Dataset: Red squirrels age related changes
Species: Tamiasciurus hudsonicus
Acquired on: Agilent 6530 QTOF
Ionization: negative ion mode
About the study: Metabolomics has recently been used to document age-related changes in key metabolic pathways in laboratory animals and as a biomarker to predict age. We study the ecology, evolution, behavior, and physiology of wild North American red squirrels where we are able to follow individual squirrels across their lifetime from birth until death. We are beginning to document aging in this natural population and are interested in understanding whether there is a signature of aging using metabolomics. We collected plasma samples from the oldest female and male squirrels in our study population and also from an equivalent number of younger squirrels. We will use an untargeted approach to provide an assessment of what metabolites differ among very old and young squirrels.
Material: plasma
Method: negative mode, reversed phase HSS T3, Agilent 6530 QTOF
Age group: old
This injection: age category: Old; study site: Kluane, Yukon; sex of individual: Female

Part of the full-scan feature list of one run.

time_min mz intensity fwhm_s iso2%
13.87 493.244 8.3e3 5 11
13.87 271.155 1.6e3 16 -
13.88 212.129 2.2e3 6 -
13.89 134.866 1.5e3 11 -
13.90 215.868 1.9e3 29 -
13.90 219.849 1.6e3 11 -
13.91 343.211 2.0e3 10 -
13.92 385.187 2.3e3 5 -
13.99 511.253 1.5e3 13 -
14.02 513.270 3.8e3 5 -
14.02 242.945 1.6e3 95 -
14.02 424.198 4.3e3 7 8
14.02 225.113 2.1e3 8 -
14.02 493.154 1.6e3 5 -
14.03 331.191 1.6e3 6 -
14.04 475.195 1.5e3 5 -
14.05 562.295 1.8e3 4 -
14.07 199.134 1.8e3 5 -
14.07 281.139 5.8e3 5 -
14.08 229.144 6.0e3 5 -
14.12 561.232 2.5e3 5 -
14.12 551.204 1.6e3 4 -
14.12 343.211 1.5e3 9 -
14.14 280.117 2.5e3 5 -
14.14 248.105 1.6e3 5 -
14.15 255.822 3.8e3 135 -
14.15 562.291 2.2e3 5 -
14.15 221.843 1.4e3 46 -
14.16 427.197 8.6e3 5 8
14.16 225.106 2.5e3 3 -
14.17 239.129 2.4e3 6 -
14.18 197.117 1.7e3 6 -
14.21 273.169 1.9e3 5 -
14.22 207.138 1.9e3 5 -
14.29 259.816 1.5e3 99 -
14.30 359.172 5.9e3 6 9
14.32 234.956 1.6e3 31 -
14.32 213.113 4.8e3 5 -
14.34 228.160 1.6e3 5 -
14.36 343.141 4.0e3 6 -
14.37 667.333 2.1e3 18 -
14.38 351.217 2.6e3 5 -
14.40 509.239 2.8e3 6 -
14.42 427.197 5.6e3 6 -
14.42 252.073 1.8e3 22 -
14.46 134.867 1.7e3 18 -
14.47 173.118 5.1e3 5 -
14.47 493.245 2.5e3 6 -
14.48 514.284 3.4e3 8 16
14.54 507.223 1.8e3 7 -
14.55 187.134 1.5e3 8 -
14.56 207.931 1.5e3 40 -
14.57 134.865 1.6e3 18 -
14.59 347.186 2.6e3 4 -
14.60 377.196 1.8e3 5 -
14.62 608.285 2.7e3 5 -
14.62 509.239 2.6e3 7 -
14.62 271.835 1.5e3 83 -
14.65 229.144 3.1e3 6 -
14.66 429.210 2.1e3 7 -
14.67 161.045 1.7e3 64 -
14.67 667.333 3.8e3 5 -
14.69 239.128 1.6e3 5 -
14.70 413.173 2.8e3 7 -
14.71 288.620 1.8e3 35 -
14.79 509.239 2.3e3 5 -
14.81 387.202 1.5e3 6 -
14.82 221.082 7.7e3 5 -
14.82 614.332 9.1e3 8 9
14.83 283.155 2.7e3 6 -
14.84 511.256 3.4e3 6 -
14.86 289.144 2.8e3 5 -
14.87 441.177 2.1e3 5 -
14.87 525.237 1.8e3 3 -
14.91 514.284 1.7e3 8 -
14.92 134.864 1.6e3 9 -
14.92 221.844 1.5e3 78 -
14.94 413.167 3.8e3 26 -
14.96 273.170 1.5e3 6 -
14.98 171.102 3.9e3 8 -
14.98 269.839 1.8e3 74 -
15.02 511.255 2.8e3 7 -
15.02 387.202 2.8e3 5 -
15.04 415.198 3.3e3 6 16
15.06 614.331 7.2e3 9 10
15.06 604.301 1.6e3 9 -
15.08 183.102 6.5e3 10 -
15.08 237.110 1.7e3 4 -
15.10 361.211 1.7e3 3 -
15.10 134.865 1.6e3 66 -
15.10 153.092 1.6e3 8 -
15.13 513.270 2.8e3 6 -
15.13 361.206 1.5e3 4 -
15.16 269.840 1.7e3 11 -
15.17 526.278 1.5e3 7 -
15.17 493.244 2.1e3 5 -
15.18 251.096 5.9e3 15 -
15.18 351.217 4.7e3 5 -
15.18 209.834 1.7e3 137 -
15.18 273.169 1.4e3 7 -
15.19 427.192 2.6e3 8 -
15.19 265.851 1.8e3 93 -
15.21 345.170 6.9e3 5 -
15.21 215.869 2.4e3 104 -
15.21 365.122 2.3e3 6 -
15.21 129.092 2.0e3 6 -
15.21 217.865 1.7e3 50 -
15.22 546.301 4.3e3 5 -
15.22 415.198 1.6e3 6 -
15.22 287.103 3.5e3 5 -
15.22 359.103 2.1e3 4 -
15.22 265.122 2.0e3 6 -
15.24 219.847 2.0e3 130 -
15.25 288.620 2.1e3 71 -
15.26 509.240 2.1e3 10 -
15.26 289.110 2.0e3 8 -
15.27 221.118 6.3e3 6 -
15.30 187.133 2.2e3 6 -
15.31 291.160 4.2e3 5 -
15.31 441.178 4.0e3 5 -
15.32 360.239 5.9e3 5 -
15.32 193.088 2.5e3 6 -
15.32 413.171 1.5e3 7 -
15.37 329.161 2.1e3 6 -
15.42 227.071 1.8e3 5 -
15.43 399.194 2.3e3 6 -
15.44 409.221 2.6e3 5 -
15.45 199.133 2.0e3 7 -
15.47 510.253 4.1e3 8 -
15.47 267.159 2.6e3 6 -
15.47 511.256 2.4e3 9 -
15.47 349.201 1.7e3 5 -
15.48 269.840 1.6e3 10 -
15.49 265.852 1.7e3 31 -
15.51 269.139 5.1e3 6 -
15.52 281.139 2.9e3 7 -
15.52 267.848 1.6e3 44 -
15.54 129.128 2.9e3 11 -
15.54 329.142 1.7e3 4 -
15.56 427.188 1.9e3 11 -
15.56 271.154 1.9e3 5 -
15.56 413.201 1.8e3 7 -
15.57 426.173 3.7e3 8 -
15.57 201.115 1.7e3 7 -
15.59 425.182 5.3e3 6 -
15.59 190.928 2.1e3 251 -
15.60 512.268 2.1e3 7 -
15.61 185.118 8.5e3 6 -
15.61 391.213 3.3e3 5 -
15.61 513.271 1.8e3 6 -
15.62 283.155 2.8e3 5 -
15.62 381.189 1.5e3 6 -
15.62 173.118 7.1e3 6 -
15.64 229.144 3.7e3 5 -
15.64 359.186 1.7e3 6 -
15.72 227.128 6.7e3 5 -
15.73 363.180 1.6e3 6 -
15.75 415.192 2.0e3 9 -
15.75 425.215 1.9e3 8 -
15.75 357.156 1.7e3 6 -
15.75 223.133 1.6e3 9 -
15.76 429.196 4.6e3 25 -
15.77 441.177 5.5e3 6 -
15.79 430.200 1.5e3 16 -
15.81 335.222 2.7e3 5 -
15.82 427.198 3.0e3 8 -
15.82 411.238 1.7e3 4 -
15.85 317.161 2.7e3 5 -
15.85 291.067 2.4e3 9 -
15.86 242.945 1.9e3 88 -
15.86 401.214 1.5e3 8 -
15.88 522.301 7.1e3 10 19
15.88 345.161 1.7e3 6 -
15.89 275.093 2.0e3 5 -
15.89 345.156 1.7e3 6 -
15.89 269.139 1.5e3 9 -
15.90 512.267 2.1e3 9 -
15.92 289.122 1.5e3 9 -
15.92 321.133 1.5e3 4 -
15.92 509.243 2.4e3 7 -
15.95 269.837 1.5e3 7 -
15.96 209.154 1.7e3 6 -
16.00 530.279 4.8e3 8 16
16.00 495.259 1.9e3 10 -
16.00 531.281 1.5e3 8 -
16.02 331.155 4.3e3 5 -
16.02 226.144 1.9e3 6 -
16.04 263.072 3.8e3 20 -
16.04 315.077 1.7e3 6 -
16.05 221.094 2.1e3 5 -
16.05 393.225 1.9e3 5 -
16.05 167.107 1.7e3 6 -
16.05 371.241 1.7e3 5 -
16.05 321.092 1.6e3 7 -
16.06 243.077 5.5e3 5 40
16.07 497.275 1.5e3 5 -
16.12 513.270 1.9e3 12 -
16.13 401.218 2.7e3 6 -
16.14 425.217 2.3e3 9 -
16.14 391.189 1.8e3 5 -
